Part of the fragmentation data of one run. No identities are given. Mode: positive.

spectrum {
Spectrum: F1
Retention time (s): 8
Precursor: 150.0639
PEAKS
(105.035 100)
(95.049 35)
(77.039 11)
(106.040 7)
(139.033 6)
(99.005 4)
(128.987 4)
(78.042 4)
}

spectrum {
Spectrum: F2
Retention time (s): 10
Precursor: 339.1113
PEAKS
(337.107 100)
(258.965 17)
(105.033 12)
(290.899 9)
(163.075 8)
(308.909 7)
(339.114 6)
(276.975 6)
(215.024 5)
(296.917 5)
(197.014 5)
(312.929 4)
(269.922 4)
(267.057 4)
(186.925 3)
(255.904 3)
}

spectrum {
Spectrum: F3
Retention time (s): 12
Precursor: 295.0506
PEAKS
(215.022 100)
(258.965 70)
(197.013 63)
(179.003 30)
(233.969 23)
(160.991 20)
(276.973 17)
(269.922 14)
(250.942 14)
(233.082 13)
(158.928 9)
(176.940 9)
(194.949 9)
(259.957 7)
(234.958 6)
(240.952 6)
(267.061 6)
(105.035 6)
(233.032 6)
(285.064 6)
(232.925 5)
(214.919 5)
(216.022 5)
}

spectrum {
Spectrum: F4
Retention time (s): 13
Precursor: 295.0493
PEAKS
(215.024 100)
(197.012 50)
(179.002 43)
(160.991 22)
(250.939 22)
(270.958 20)
(176.937 16)
(199.045 16)
(258.965 13)
(253.947 11)
(158.931 11)
(252.946 11)
(242.960 10)
(194.947 10)
(260.969 10)
(233.079 10)
(84.961 10)
(285.068 10)
(269.968 9)
(214.917 9)
(233.971 8)
(224.953 8)
(276.978 8)
(231.952 8)
(268.960 8)
(274.928 6)
(233.943 6)
(222.941 6)
(198.019 6)
(272.957 6)
(267.054 6)
}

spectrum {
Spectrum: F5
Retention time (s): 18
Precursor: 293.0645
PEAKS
(230.139 100)
(258.135 29)
(276.146 26)
(212.129 22)
(161.069 21)
(231.143 17)
(86.097 13)
(128.107 11)
(143.059 10)
(159.029 9)
(173.030 8)
(112.039 7)
(132.103 7)
(177.007 7)
(144.102 7)
(161.030 6)
(85.029 6)
(237.161 6)
(127.041 6)
(98.976 6)
(164.110 6)
(156.062 5)
(144.064 5)
(119.018 5)
(145.037 5)
(87.030 5)
(189.010 5)
(210.111 5)
(158.997 5)
(203.054 5)
(215.024 5)
(197.011 5)
(99.043 5)
(175.019 5)
(143.024 5)
(97.028 4)
}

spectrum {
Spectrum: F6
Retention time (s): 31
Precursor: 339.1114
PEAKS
(337.106 100)
(105.035 12)
(163.077 9)
(120.082 5)
(339.111 5)
(197.011 5)
(258.965 5)
(308.911 4)
(276.972 4)
(215.024 3)
(173.011 3)
(198.997 3)
(191.022 3)
(255.011 3)
(337.178 2)
}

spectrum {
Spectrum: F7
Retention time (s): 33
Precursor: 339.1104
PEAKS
(337.105 100)
(105.033 19)
(163.077 13)
(258.962 11)
(339.107 7)
(197.014 6)
(215.023 5)
(120.080 5)
(223.007 4)
(251.077 4)
(276.976 4)
(179.004 3)
(189.042 3)
(163.034 3)
(231.051 3)
(290.899 3)
}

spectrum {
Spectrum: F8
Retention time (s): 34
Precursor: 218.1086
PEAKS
(215.023 100)
(105.033 60)
(197.012 58)
(179.002 37)
(218.110 15)
(160.993 13)
(198.996 10)
(95.048 9)
(180.005 8)
(174.987 7)
(200.992 7)
(149.012 7)
(216.023 7)
(176.936 6)
(86.096 6)
(133.016 6)
(115.006 5)
}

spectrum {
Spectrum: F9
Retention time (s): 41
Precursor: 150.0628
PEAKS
(105.034 100)
(95.049 26)
(77.039 22)
(106.036 11)
(97.007 6)
(133.026 4)
(121.020 4)
(139.032 4)
(122.020 4)
}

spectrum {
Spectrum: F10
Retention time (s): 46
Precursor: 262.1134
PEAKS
(203.024 100)
(234.952 78)
(159.033 74)
(185.011 63)
(221.035 62)
(215.022 55)
(236.947 48)
(179.002 47)
(197.011 41)
(105.037 34)
(187.030 31)
(141.026 31)
(189.038 30)
(84.082 29)
(232.090 29)
(156.995 28)
(137.059 27)
(191.026 27)
(191.060 27)
(209.071 26)
(157.019 25)
(174.984 25)
(149.016 25)
(215.060 23)
(247.111 22)
(203.064 22)
(233.070 21)
}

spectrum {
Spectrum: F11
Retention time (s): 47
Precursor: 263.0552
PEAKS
(261.131 100)
(203.023 11)
(234.953 7)
(221.036 6)
(185.014 5)
(141.023 5)
(159.032 4)
(105.031 4)
(197.014 4)
(215.032 3)
(244.935 3)
(167.005 3)
(203.082 3)
(179.004 3)
(135.006 2)
(84.959 2)
(174.024 2)
(174.980 2)
}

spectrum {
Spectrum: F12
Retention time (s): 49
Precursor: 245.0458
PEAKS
(203.022 100)
(185.013 83)
(159.034 81)
(141.022 70)
(221.035 59)
(177.045 46)
(157.018 41)
(139.007 37)
(175.028 29)
(167.001 26)
(217.073 11)
(123.010 10)
(199.065 9)
(215.087 9)
(218.079 8)
(215.026 8)
(147.035 6)
(173.048 6)
(234.953 5)
(157.998 5)
(197.015 5)
(191.065 5)
(115.007 5)
}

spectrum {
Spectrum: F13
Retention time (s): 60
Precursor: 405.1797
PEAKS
(217.075 100)
(245.069 51)
(199.064 41)
(235.086 30)
(263.080 23)
(163.075 22)
(105.033 16)
(218.078 14)
(233.075 14)
(227.062 12)
(149.059 11)
(181.054 7)
(264.083 5)
(236.098 5)
(246.072 5)
(215.058 5)
(143.105 5)
(200.065 5)
(215.026 4)
(261.058 4)
(243.084 3)
}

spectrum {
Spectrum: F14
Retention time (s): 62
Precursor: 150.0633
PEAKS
(105.035 100)
(95.049 37)
(77.038 20)
(106.038 13)
(150.060 5)
(117.000 5)
(99.004 5)
}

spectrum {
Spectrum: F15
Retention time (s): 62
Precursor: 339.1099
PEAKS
(337.105 100)
(183.098 17)
(181.085 12)
(258.959 11)
(163.076 11)
(105.033 7)
(217.074 6)
(308.908 6)
(197.012 5)
(215.024 5)
(314.933 4)
(269.917 4)
(339.113 4)
(205.041 3)
(217.005 3)
(183.071 3)
(198.997 2)
(233.963 2)
(179.001 2)
(276.974 2)
(120.077 2)
}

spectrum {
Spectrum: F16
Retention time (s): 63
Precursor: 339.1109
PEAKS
(337.106 100)
(105.034 19)
(181.083 15)
(183.098 14)
(163.077 11)
(258.962 11)
(197.015 8)
(308.910 6)
(313.928 5)
(295.915 5)
(299.904 5)
(290.895 4)
(209.018 4)
(217.075 4)
(314.930 4)
(198.993 4)
(215.022 4)
}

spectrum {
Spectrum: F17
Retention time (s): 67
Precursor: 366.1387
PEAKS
(366.144 100)
(245.072 51)
(215.022 34)
(336.913 33)
(217.074 27)
(163.077 22)
(263.081 22)
(181.087 21)
(233.078 21)
}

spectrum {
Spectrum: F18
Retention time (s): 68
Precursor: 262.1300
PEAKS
(262.134 100)
(234.951 58)
(244.937 40)
(254.957 24)
(236.946 23)
(144.988 17)
(163.005 17)
(230.928 15)
(252.957 13)
(98.986 12)
(132.079 12)
(84.960 11)
(149.060 11)
(146.999 11)
(169.008 11)
(179.001 10)
}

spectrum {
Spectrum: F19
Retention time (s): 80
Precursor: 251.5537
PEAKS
(234.952 100)
(216.941 19)
(197.013 13)
(139.038 11)
(235.956 11)
(198.930 10)
(215.022 8)
(200.948 5)
(105.035 5)
(179.002 5)
(110.977 4)
(245.032 4)
(236.949 4)
(174.986 4)
(163.027 4)
(203.059 3)
(209.012 3)
(146.995 3)
(185.045 3)
(178.088 3)
(239.933 3)
(182.996 2)
}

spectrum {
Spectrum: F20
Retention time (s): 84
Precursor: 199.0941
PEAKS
(174.983 100)
(176.980 69)
(194.991 31)
(156.975 29)
(158.970 22)
(105.034 15)
(125.002 10)
(197.015 10)
(140.959 9)
(138.959 9)
(95.046 6)
(106.989 6)
(170.963 6)
(192.983 6)
(122.950 5)
(177.977 5)
(150.958 4)
(174.000 4)
(134.988 4)
}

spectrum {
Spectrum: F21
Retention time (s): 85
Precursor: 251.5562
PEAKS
(234.952 100)
(216.941 16)
(139.039 12)
(215.022 8)
(198.930 8)
(197.016 7)
(174.986 6)
(235.950 5)
(227.023 5)
(105.036 5)
(189.047 4)
(234.913 3)
(178.084 3)
(200.949 3)
(245.034 3)
(123.043 3)
(236.948 3)
(147.029 3)
(199.927 3)
(184.970 3)
(233.036 3)
(146.997 3)
(191.946 3)
}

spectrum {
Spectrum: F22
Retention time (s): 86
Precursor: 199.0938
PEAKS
(174.982 100)
(176.981 86)
(156.974 37)
(194.989 33)
(158.972 18)
(138.963 15)
(105.034 14)
(106.995 12)
(140.958 11)
(197.015 11)
(175.984 10)
(192.989 9)
(179.002 9)
(84.959 7)
(177.982 7)
(116.975 7)
(196.981 7)
(60.988 6)
(160.990 6)
(120.952 5)
}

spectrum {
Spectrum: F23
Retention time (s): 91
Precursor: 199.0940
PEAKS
(174.983 100)
(176.980 54)
(156.974 37)
(158.971 35)
(194.990 19)
(106.991 18)
(175.976 16)
(105.045 14)
(105.036 11)
(197.013 10)
(192.991 9)
(138.963 8)
(170.966 8)
(150.956 8)
(120.954 7)
(125.002 7)
(168.967 7)
(84.960 7)
(95.047 6)
(157.975 6)
(140.960 5)
(145.019 5)
}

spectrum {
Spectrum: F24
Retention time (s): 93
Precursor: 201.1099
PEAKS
(176.981 100)
(174.985 35)
(194.992 33)
(158.970 30)
(140.960 17)
(106.990 15)
(156.975 11)
(175.984 10)
(132.972 10)
(116.973 10)
(125.002 10)
(184.971 8)
(150.984 7)
(177.980 7)
(191.024 6)
(122.947 6)
(150.952 5)
(158.005 5)
}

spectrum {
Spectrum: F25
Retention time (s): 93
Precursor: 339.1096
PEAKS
(337.104 100)
(105.033 13)
(163.074 11)
(258.962 11)
(197.013 6)
(215.023 5)
(290.896 5)
(339.111 5)
(276.975 5)
(308.908 4)
(303.046 3)
(259.961 3)
(337.207 3)
}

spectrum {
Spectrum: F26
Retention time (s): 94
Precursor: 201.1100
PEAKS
(176.981 100)
(194.991 43)
(174.983 43)
(158.970 32)
(125.002 19)
(106.993 11)
(156.976 9)
(140.963 9)
(97.065 8)
(157.971 7)
(184.969 7)
(175.998 7)
(174.002 7)
(138.966 7)
(123.081 7)
(177.980 6)
(175.976 6)
(84.957 6)
(122.950 6)
(97.008 5)
(170.960 5)
(91.055 5)
}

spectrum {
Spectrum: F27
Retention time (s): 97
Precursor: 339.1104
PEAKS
(337.105 100)
(105.033 19)
(258.961 9)
(163.074 8)
(308.905 7)
(276.971 6)
(290.891 5)
(339.109 4)
(270.921 4)
(282.024 4)
(259.962 4)
(303.052 4)
(299.905 3)
(197.010 3)
(215.027 3)
(198.996 3)
(321.060 3)
}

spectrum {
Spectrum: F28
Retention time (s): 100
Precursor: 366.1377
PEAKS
(366.137 100)
(321.119 59)
(105.032 53)
(251.081 41)
(264.019 26)
(282.028 26)
(233.070 25)
(243.095 25)
(207.052 19)
(336.915 17)
(329.891 16)
(167.068 15)
}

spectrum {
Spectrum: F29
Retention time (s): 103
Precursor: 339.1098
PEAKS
(337.104 100)
(105.034 15)
(258.963 14)
(163.074 10)
(215.025 7)
(308.909 6)
(339.113 6)
(310.915 3)
(290.897 3)
(326.918 3)
(276.978 3)
(337.205 3)
(313.923 3)
}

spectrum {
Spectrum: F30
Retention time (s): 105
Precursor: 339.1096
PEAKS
(337.105 100)
(105.034 12)
(258.965 9)
(163.077 7)
(215.024 5)
(290.897 5)
(339.108 5)
(308.907 4)
(337.203 4)
(163.040 3)
(314.924 3)
(163.002 3)
}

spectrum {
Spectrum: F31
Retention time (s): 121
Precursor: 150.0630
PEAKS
(105.035 100)
(95.049 40)
(77.039 29)
(106.038 16)
(134.096 5)
}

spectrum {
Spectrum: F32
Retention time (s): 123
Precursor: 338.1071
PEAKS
(338.106 100)
(294.916 58)
(312.927 32)
(258.962 32)
(105.033 20)
(179.002 20)
(299.898 19)
(276.905 17)
(235.047 13)
(290.891 13)
(267.056 12)
(215.022 12)
(197.009 12)
(110.976 11)
(149.063 10)
(296.917 10)
(260.914 10)
}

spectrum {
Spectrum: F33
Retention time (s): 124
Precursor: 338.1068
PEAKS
(338.106 100)
(294.919 56)
(312.929 40)
(215.022 26)
(296.912 24)
(105.033 21)
(258.965 17)
(295.913 14)
(313.931 14)
(197.008 13)
(290.901 11)
}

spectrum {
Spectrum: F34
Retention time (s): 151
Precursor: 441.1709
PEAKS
(441.171 100)
(233.078 37)
(234.082 5)
(185.042 5)
(204.073 5)
(203.046 3)
(299.105 3)
(113.016 3)
(204.045 2)
(399.074 2)
(439.245 2)
(202.045 2)
(266.078 2)
(379.867 2)
(225.074 2)
}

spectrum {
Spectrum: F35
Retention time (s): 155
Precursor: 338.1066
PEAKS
(338.105 100)
(294.916 49)
(215.022 31)
(258.961 27)
(312.929 27)
(266.036 26)
(243.055 18)
(261.059 13)
(183.078 13)
(225.045 13)
(276.907 13)
(217.076 12)
(336.181 12)
(336.219 11)
(151.071 10)
}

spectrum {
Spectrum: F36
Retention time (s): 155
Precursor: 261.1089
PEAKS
(128.985 100)
(110.974 93)
(146.996 58)
(165.007 33)
(201.005 28)
(74.931 28)
(98.975 21)
(145.003 19)
(182.974 18)
(236.949 18)
(146.950 18)
(116.983 18)
(158.995 17)
(164.961 16)
(219.018 14)
(230.928 14)
(120.080 13)
(177.007 12)
(217.075 12)
(236.982 11)
(109.027 11)
(127.039 11)
(84.959 11)
(81.033 11)
(238.979 9)
(226.037 9)
(163.014 9)
(234.952 9)
(76.927 8)
(166.960 8)
(89.015 8)
(254.949 8)
(235.950 8)
(179.000 8)
(97.030 7)
(105.035 7)
}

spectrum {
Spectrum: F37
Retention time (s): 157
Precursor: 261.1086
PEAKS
(128.985 100)
(110.974 83)
(146.996 76)
(98.975 28)
(165.007 26)
(74.931 24)
(146.950 23)
(182.996 20)
(116.985 18)
(201.004 16)
(164.961 16)
(81.033 15)
(84.959 15)
(182.972 15)
(158.995 13)
(236.982 13)
(254.989 12)
(219.015 11)
(134.996 10)
(163.013 10)
(166.960 10)
(145.005 9)
(236.943 9)
(133.003 9)
(148.950 9)
(124.988 8)
(85.029 8)
(235.946 8)
(234.952 8)
(208.026 8)
(146.058 8)
(184.965 7)
(117.010 7)
(110.036 7)
(252.956 7)
(177.005 7)
}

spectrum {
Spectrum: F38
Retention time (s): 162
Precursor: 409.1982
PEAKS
(409.198 100)
(391.192 96)
(407.187 47)
(392.193 16)
(347.166 7)
(393.193 4)
(323.191 3)
(233.075 3)
(336.915 3)
(364.907 2)
(388.894 2)
(370.883 2)
(310.914 2)
(389.179 2)
}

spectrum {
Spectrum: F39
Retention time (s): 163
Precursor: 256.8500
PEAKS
(102.091 100)
(234.950 89)
(123.117 63)
(145.049 49)
(202.106 46)
(252.956 38)
(81.070 22)
(128.107 19)
(235.950 19)
(216.940 18)
(236.945 18)
(158.928 16)
(84.080 14)
(105.034 14)
(103.094 11)
(230.932 10)
(116.996 10)
(248.935 10)
(215.022 9)
(198.929 9)
(174.983 8)
(194.908 8)
(98.977 8)
(254.956 8)
(212.918 8)
(193.137 7)
(176.936 7)
(191.054 7)
(109.066 6)
(197.009 6)
(99.042 6)
(137.059 6)
(95.085 6)
(184.167 6)
(138.033 5)
(85.065 5)
}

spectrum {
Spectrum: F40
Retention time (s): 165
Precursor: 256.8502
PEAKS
(102.090 100)
(234.951 94)
(145.049 47)
(123.116 41)
(81.068 34)
(202.107 32)
(252.962 32)
(128.106 15)
(84.080 15)
(105.032 14)
(216.941 13)
(215.057 12)
(198.929 11)
(95.086 10)
(230.928 9)
(101.023 9)
(158.925 8)
(174.982 8)
(236.952 8)
(235.949 8)
(254.962 8)
(253.955 8)
(146.055 8)
(212.920 8)
(215.020 7)
(193.131 7)
(79.051 6)
(194.951 6)
(103.094 6)
(198.994 6)
(176.936 6)
(237.158 6)
(162.076 6)
(116.997 5)
(124.117 5)
(209.053 5)
}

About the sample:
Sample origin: Homo sapiens
MS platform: impact
Study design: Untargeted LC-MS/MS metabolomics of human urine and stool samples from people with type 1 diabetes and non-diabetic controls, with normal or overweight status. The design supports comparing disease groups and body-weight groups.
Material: Urine
Method: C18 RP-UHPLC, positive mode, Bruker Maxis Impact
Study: SEED - Disease-associated microbial species, for disease diagnosis and preventionof Type I diabetes
Keywords: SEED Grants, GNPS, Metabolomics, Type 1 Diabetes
